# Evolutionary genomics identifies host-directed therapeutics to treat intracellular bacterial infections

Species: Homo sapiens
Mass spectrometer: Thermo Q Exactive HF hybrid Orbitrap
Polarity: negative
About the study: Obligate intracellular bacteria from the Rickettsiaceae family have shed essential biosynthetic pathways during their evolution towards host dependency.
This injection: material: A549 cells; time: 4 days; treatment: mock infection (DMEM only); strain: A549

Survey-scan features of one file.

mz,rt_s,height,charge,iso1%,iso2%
383.189,210,6.9e5,-,-,-
419.320,210,6.2e5,-,-,-
560.334,210,5.5e5,-,-,-
352.212,210,5.4e5,-,-,-
493.368,210,5.0e5,-,-,-
221.154,210,4.8e5,-,-,-
672.416,210,4.5e5,-,-,-
472.240,210,4.4e5,-,-,-
441.253,210,4.1e5,-,-,-
651.522,210,3.5e5,-,-,-
771.502,210,3.2e5,-,-,-
753.524,210,3.0e5,-,-,-
445.354,210,2.4e5,-,-,-
265.148,210,1.5e6,-,-,-
490.321,210,1.5e6,1,30,-
574.350,210,1.3e6,1,39,-
729.626,210,1.2e6,1,55,-
687.579,210,1.0e6,1,61,-
433.335,210,9.1e5,1,35,-
301.793,210,8.7e5,-,-,-
671.522,210,8.5e5,1,62,-
776.509,210,8.4e5,1,63,-
311.169,210,8.3e5,-,-,-
329.270,210,7.5e5,-,-,-
344.136,210,5.3e5,-,-,-
298.130,210,5.3e5,-,-,-
529.273,210,5.1e5,-,-,-
544.280,210,4.5e5,-,-,-
826.526,210,4.2e5,-,-,-
297.153,210,3.8e5,-,-,-
387.275,210,3.2e5,-,-,-
338.198,210,3.0e5,-,-,-
244.065,210,2.9e5,-,-,-
508.350,210,1.5e6,1,39,-
379.252,210,1.2e6,1,31,-
561.303,210,6.6e5,-,-,-
441.337,210,4.9e5,-,-,-
369.337,210,4.2e5,-,-,-
951.546,210,3.0e5,-,-,-
657.587,210,3.0e5,-,-,-
679.553,210,2.7e5,-,-,-
250.145,211,2.9e5,-,-,-
379.322,211,2.7e5,-,-,-
839.488,211,4.6e5,-,-,-
903.561,212,1.1e6,1,56,-
393.284,213,2.1e5,-,-,-
476.342,213,2.7e5,-,-,-
540.318,214,4.0e5,-,-,-
802.526,214,3.4e5,1,43,-
935.552,214,2.7e5,1,47,-
490.357,214,2.4e5,-,-,-
661.440,214,2.1e5,1,62,-
641.555,214,5.0e5,1,54,-
405.268,214,3.2e5,1,24,-
762.508,214,2.6e5,1,54,-
473.285,214,2.5e5,-,-,-
494.331,214,2.3e5,-,-,-
369.301,214,1.8e5,-,-,-
715.456,216,5.0e5,1,38,-
347.295,216,2.1e5,-,-,-
803.474,216,1.9e5,-,-,-
842.593,217,2.9e5,1,48,-
792.577,217,1.0e6,1,54,16
778.561,217,6.6e5,1,57,18
903.561,217,8.0e5,1,45,-
1326.754,217,3.3e5,1,71,-
847.476,217,2.5e5,-,-,-
901.547,218,1.0e6,1,52,-
477.379,218,2.1e5,-,-,-
815.488,218,1.3e6,1,50,17
1012.184,219,5.6e5,-,-,-
736.494,219,1.8e5,-,-,-
385.311,219,1.5e6,1,31,-
757.280,219,6.4e5,-,-,-
463.265,219,5.2e5,2,61,-
694.284,219,4.9e5,-,-,-
927.538,220,1.6e6,1,46,16
691.456,220,1.1e6,1,49,-
738.509,220,9.0e5,1,50,-
933.491,220,7.3e5,1,49,-
950.479,220,4.7e5,1,51,-
923.463,220,3.7e5,-,-,-
1015.495,220,3.2e5,-,-,-
630.372,220,2.7e5,-,-,-
865.042,220,2.6e5,-,-,-
608.394,220,8.4e5,1,39,-
301.792,220,7.5e5,-,-,-
774.277,220,7.4e5,1,34,-
1029.509,220,5.0e5,1,64,-
507.374,220,4.7e5,-,-,-
963.478,220,2.3e5,-,-,-
451.309,220,2.0e5,-,-,-
375.275,220,1.8e5,-,-,-
1123.676,220,8.2e5,1,58,-
770.499,220,5.6e5,-,-,-
389.306,220,4.5e5,-,-,-
688.494,220,2.7e5,-,-,-
271.228,220,2.3e5,-,-,-
714.473,220,1.9e5,-,-,-
500.378,221,1.4e6,1,38,-
297.280,221,7.1e5,1,26,-
876.466,221,3.1e5,1,55,-
598.481,221,2.1e5,-,-,-
552.184,222,1.1e6,1,23,-
873.491,222,9.7e5,1,51,-
742.476,222,4.7e5,-,-,-
772.515,222,4.0e5,1,37,-
664.457,222,3.9e5,-,-,-
812.510,222,2.1e5,-,-,-
353.200,222,2.0e5,-,-,-
634.409,222,2.0e5,-,-,-
955.495,222,2.0e5,-,-,-
301.787,222,4.5e5,-,-,-
689.217,222,2.6e5,-,-,-
1352.768,223,3.2e5,1,90,-
741.472,223,9.5e5,-,-,-
853.503,223,1.9e5,-,-,-
903.562,223,1.3e6,1,57,23
673.222,223,2.1e5,-,-,-
794.498,224,7.4e5,-,-,-
792.538,224,3.4e5,-,-,-
690.473,224,2.9e5,-,-,-
423.327,224,2.9e5,-,-,-
859.475,224,2.8e5,-,-,-
804.578,224,2.1e5,-,-,-
1149.690,225,6.6e5,1,62,34
638.441,225,2.4e5,1,34,-
676.456,225,2.4e5,1,37,-
828.540,225,2.2e5,1,40,-
506.361,226,5.8e5,-,-,-
424.380,226,2.5e5,-,-,-
792.577,226,2.8e5,1,54,-
798.530,226,2.4e5,-,-,-
799.475,226,1.8e5,1,70,-
806.593,227,2.7e5,1,61,-
373.312,227,2.0e5,-,-,-
664.457,227,9.8e5,1,37,-
650.441,227,7.4e5,1,42,-
401.327,227,3.0e5,1,28,-
446.349,227,2.0e5,-,-,-
297.280,228,1.1e6,1,20,-
806.553,228,5.5e5,1,40,-
923.508,228,3.1e5,-,-,-
902.480,228,2.7e5,-,-,-
981.510,228,2.6e5,1,47,-
826.525,228,2.5e5,-,-,-
712.294,228,1.8e5,-,-,-
301.789,228,5.2e5,-,-,-
729.284,228,5.0e5,1,24,-
1026.199,228,3.7e5,-,-,-
885.492,228,2.5e5,1,58,-
994.591,228,2.1e5,-,-,-
573.416,228,1.8e5,-,-,-
899.506,229,1.3e6,1,49,-
829.491,229,6.2e5,-,-,-
618.271,229,5.8e5,1,39,-
325.311,229,2.9e5,-,-,-
698.478,229,2.5e5,-,-,-
615.403,229,2.4e5,1,51,-
814.525,229,2.2e5,-,-,-
919.556,229,1.8e5,-,-,-
779.472,230,1.1e6,1,37,-
764.524,230,3.2e5,-,-,-
280.236,230,2.4e5,-,-,-
825.491,230,3.1e5,-,-,-
879.505,230,2.7e5,1,79,-
449.250,230,1.9e5,2,68,-
780.519,230,1.8e5,-,-,-
705.521,231,7.6e5,1,36,-
771.296,231,6.9e5,1,28,-
690.473,231,6.3e5,1,50,-
708.300,231,5.3e5,1,41,-
676.457,231,4.6e5,1,47,-
691.504,231,4.5e5,1,46,-
745.280,231,4.2e5,1,33,-
495.442,231,2.4e5,-,-,-
754.503,231,2.3e5,-,-,-
644.391,231,2.1e5,-,-,-
752.525,231,1.9e5,-,-,-
610.397,231,1.3e6,1,35,11
583.378,231,1.0e6,1,36,38
830.494,231,3.0e5,-,-,-
409.369,231,2.7e5,-,-,-
590.407,232,7.3e5,1,39,-
323.295,232,5.7e5,1,24,-
717.249,232,2.5e5,-,-,-
397.332,233,5.2e5,1,36,-
887.493,233,3.5e5,1,54,-
1137.692,233,3.8e5,-,-,-
1031.525,233,2.2e5,1,58,-
313.079,233,2.0e5,-,-,-
704.452,234,8.6e5,1,47,-
634.346,234,3.5e5,1,45,-
794.593,234,2.3e5,-,-,-
952.497,234,2.1e5,-,-,-
488.378,234,7.0e5,1,24,-
353.200,234,3.0e5,-,-,-
802.309,234,2.9e5,1,49,-
935.506,234,2.7e5,-,-,-
893.535,234,2.6e5,-,-,-
792.578,234,2.0e5,-,-,-
242.176,234,1.8e5,-,-,-
755.487,234,1.8e5,-,-,-
311.186,234,1.8e5,-,-,-
518.352,234,9.5e5,1,32,-
949.523,234,6.8e5,1,57,-
562.225,234,4.6e5,-,-,-
368.247,234,2.0e5,-,-,-
232.924,234,1.9e5,-,-,-
676.393,235,4.8e5,-,-,-
588.404,235,4.6e5,1,40,-
309.173,235,4.5e5,-,-,-
606.324,235,2.8e5,-,-,-
648.371,235,2.4e5,1,61,62
586.328,235,5.8e5,1,45,-
1169.717,235,2.4e5,1,68,-
625.505,235,1.9e5,-,-,-
925.523,236,4.7e5,1,68,-
818.593,236,5.3e5,1,57,-
691.457,236,5.0e5,-,-,-
901.547,236,3.9e5,1,48,-
804.579,236,3.0e5,1,54,-
646.312,236,2.4e5,-,-,-
717.520,237,1.5e6,1,40,13
726.266,237,1.2e6,1,37,-
905.520,237,2.2e5,-,-,-
799.529,237,1.8e5,-,-,-
465.431,237,5.1e5,1,28,-
731.486,238,5.8e5,1,53,-
625.415,238,4.7e5,1,43,-
708.484,238,3.8e5,1,56,-
740.524,238,3.2e5,1,56,-
641.413,238,6.3e5,1,32,-
806.555,238,5.1e5,1,38,-
792.540,238,3.5e5,1,47,-
425.364,238,3.3e5,-,-,-
738.510,238,3.1e5,1,45,-
851.508,238,2.7e5,-,-,-
820.609,238,9.4e5,1,45,17
806.593,238,5.2e5,1,64,-
349.311,238,4.6e5,1,26,-
1040.215,239,4.6e5,-,-,-
568.350,239,3.3e5,-,-,-
857.519,239,3.0e5,-,-,-
443.353,239,1.8e5,-,-,-
693.472,239,1.1e6,1,43,13
834.588,239,5.2e5,1,44,-
805.544,239,2.1e5,-,-,-
913.509,239,2.0e5,1,79,-
820.571,240,3.9e5,1,49,-
610.446,240,5.7e5,1,32,-
504.373,240,3.1e5,-,-,-
861.492,240,1.9e5,-,-,-
624.462,241,7.7e5,1,37,-
875.506,241,6.5e5,1,70,-
1516.837,241,3.1e5,1,78,-
1167.701,241,2.6e5,1,64,-
787.928,241,2.8e5,2,53,-
800.510,241,2.1e5,-,-,-
768.277,241,1.9e5,-,-,-
878.481,241,1.9e5,-,-,-
781.504,242,5.0e5,1,67,-
559.347,242,2.9e5,-,-,-
919.557,242,2.6e5,1,52,-
617.367,242,1.9e5,-,-,-
730.468,242,1.7e6,1,35,-
716.524,242,5.4e5,1,63,-
767.488,242,4.4e5,-,-,-
492.383,242,3.6e5,-,-,-
591.404,242,2.5e5,1,57,-
764.525,242,2.4e5,-,-,-
714.510,242,1.9e5,-,-,-
903.565,242,5.0e5,1,73,-
758.504,242,4.0e5,-,-,-
397.369,242,3.6e5,-,-,-
780.483,242,3.3e5,-,-,-
438.395,242,1.9e5,-,-,-
906.522,242,1.8e5,-,-,-
734.499,243,1.2e6,-,-,-
726.266,243,7.4e5,1,57,-
802.310,243,6.2e5,-,-,-
1436.787,243,3.8e5,1,82,-
506.271,243,2.1e5,-,-,-
766.540,243,3.0e5,1,65,-
706.900,243,2.1e5,2,118,-
757.504,244,8.3e5,-,-,-
1540.010,244,8.4e5,1,71,31
1355.288,244,4.2e5,-,-,-
983.526,244,2.5e5,-,-,-
450.315,245,1.1e6,-,-,-
301.786,245,7.1e5,-,-,-
887.507,245,5.6e5,-,-,-
226.054,245,5.4e5,-,-,-
821.480,245,2.5e5,-,-,-
969.511,245,2.0e5,-,-,-
505.397,245,1.9e5,-,-,-
316.104,245,1.9e5,-,-,-
919.444,245,7.3e5,1,61,25
722.315,245,7.2e5,-,-,-
1590.025,245,4.7e5,1,80,-
785.311,245,2.5e5,-,-,-
242.176,245,1.9e5,-,-,-
465.326,246,3.9e5,-,-,-
411.348,246,3.2e5,-,-,-
658.400,246,2.4e5,-,-,-
277.217,246,2.1e5,-,-,-
389.291,246,3.7e5,-,-,-
904.497,246,3.0e5,-,-,-
522.393,246,2.6e5,-,-,-
271.228,246,2.1e5,-,-,-
508.374,246,1.8e5,-,-,-
1566.028,246,9.4e5,1,94,47
719.535,246,6.3e5,1,46,-
459.327,246,2.9e5,-,-,-
312.172,246,2.4e5,-,-,-
1233.709,247,8.2e5,1,66,-
735.502,247,5.3e5,-,-,-
1143.647,247,4.3e5,1,76,-
859.537,247,4.2e5,-,-,-
630.369,247,2.7e5,-,-,-
359.153,247,1.9e5,-,-,-
705.520,247,5.0e5,1,44,-
1152.208,247,4.2e5,-,-,-
310.202,247,2.6e5,-,-,-
625.505,247,2.0e5,-,-,-
782.536,248,8.4e5,1,46,-
828.509,248,3.9e5,-,-,-
667.435,248,3.0e5,-,-,-
1492.011,248,3.0e5,1,115,-
437.291,248,1.9e5,-,-,-
732.520,248,3.2e5,1,51,-
813.491,248,2.3e5,-,-,-
718.467,248,2.0e5,-,-,-
754.503,249,4.0e5,-,-,-
841.525,249,2.4e5,-,-,-
717.449,249,2.2e5,-,-,-
626.512,249,7.8e5,1,45,-
978.596,249,4.6e5,1,52,-
413.343,249,4.2e5,-,-,-
367.244,249,3.9e5,-,-,-
915.601,249,3.5e5,1,63,-
826.260,249,1.8e5,-,-,-
617.419,250,1.7e6,1,37,9
756.483,250,1.5e6,-,-,-
807.520,250,1.2e6,-,-,-
826.525,250,3.1e5,-,-,-
809.526,250,2.3e5,-,-,-
1592.041,250,2.1e5,-,-,-
738.509,250,1.1e6,1,39,-
778.515,250,6.8e5,1,48,42
830.481,250,1.8e5,-,-,-
783.520,250,8.6e5,1,64,-
301.795,250,7.6e5,-,-,-
339.317,250,3.8e5,-,-,-
555.402,250,3.3e5,-,-,-
1054.230,250,2.6e5,-,-,-
559.347,250,2.2e5,-,-,-
832.289,250,2.0e5,-,-,-
665.537,250,1.8e5,-,-,-
726.266,251,4.9e5,1,51,-
913.511,251,4.8e5,-,-,-
700.258,251,4.1e5,-,-,-
676.393,251,3.1e5,-,-,-
306.252,251,2.5e5,-,-,-
795.563,251,2.1e5,-,-,-
1593.045,251,1.8e5,-,-,-
820.572,251,1.6e6,1,51,17
827.506,251,7.5e5,-,-,-
717.248,251,4.9e5,-,-,-
352.213,251,3.3e5,-,-,-
714.274,251,3.3e5,-,-,-
846.620,251,2.4e5,-,-,-
648.372,251,1.8e5,-,-,-
757.486,252,5.7e5,-,-,-
612.394,252,1.8e5,-,-,-
481.331,252,2.8e5,-,-,-
763.562,252,2.1e5,-,-,-
684.263,253,4.9e5,-,-,-
701.255,253,4.0e5,-,-,-
698.280,253,4.0e5,-,-,-
832.572,253,3.3e5,1,50,-
287.994,253,2.9e5,-,-,-
940.569,253,1.5e6,1,52,26
734.499,253,9.6e5,1,62,25
678.473,253,3.1e5,-,-,-
777.578,253,2.7e5,-,-,-
963.523,253,2.3e5,-,-,-
764.523,253,2.1e5,-,-,-
706.467,254,7.1e5,1,46,-
1356.800,254,7.1e5,1,70,34
867.541,254,6.1e5,1,70,-
485.364,254,2.9e5,-,-,-
353.200,254,2.5e5,-,-,-
745.546,254,2.5e5,-,-,-
1519.034,254,2.1e5,-,-,-
729.286,254,1.9e5,-,-,-
731.536,254,1.8e5,-,-,-
754.342,254,3.5e5,-,-,-
806.499,254,1.4e6,-,-,-
740.327,254,4.5e5,-,-,-
